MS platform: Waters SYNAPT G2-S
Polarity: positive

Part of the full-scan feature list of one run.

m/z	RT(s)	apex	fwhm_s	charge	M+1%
293.209	508	8.7e2	36	-	-
233.079	508	3.8e2	28	-	-
116.973	508	3.7e2	64	-	-
257.137	508	3.4e2	52	-	-
125.108	508	2.4e2	41	-	-
385.178	513	2.1e3	25	1	20
215.890	513	2.8e2	64	-	-
360.364	516	9.4e2	15	-	-
118.066	516	8.9e2	20	-	-
263.199	516	6.9e2	23	-	-
379.245	516	6.4e2	36	-	-
313.236	520	1.7e3	15	-	-
269.208	520	1.7e3	20	-	-
638.386	520	1.3e3	20	-	-
124.965	520	1.2e3	120	-	-
117.960	520	9.2e2	120	-	-
165.991	520	6.3e2	61	-	-
610.689	525	2.5e3	12	-	-
615.345	525	2.1e3	17	-	-
625.362	525	1.8e3	12	-	-
279.193	525	1.4e3	20	-	-
177.112	525	7.5e2	28	-	-
317.211	525	4.3e2	28	-	-
247.166	525	3.2e2	41	-	-
149.024	528	1.7e3	20	-	-
571.312	528	1.2e3	20	-	-
669.373	528	9.9e2	28	-	-
126.960	528	5.4e2	132	-	-
623.373	528	4.2e2	28	-	-
311.200	528	3.6e2	43	-	-
141.984	533	1.5e3	156	-	-
133.064	533	1.4e3	119	-	-
277.214	533	8.6e2	28	-	-
283.225	541	2.8e3	20	-	-
228.232	541	2.6e3	15	-	-
327.251	541	1.5e3	17	-	-
345.238	541	1.4e3	17	-	-
265.253	541	8.3e2	12	-	-
247.243	541	7.3e2	12	-	-
596.384	545	2.4e3	17	-	-
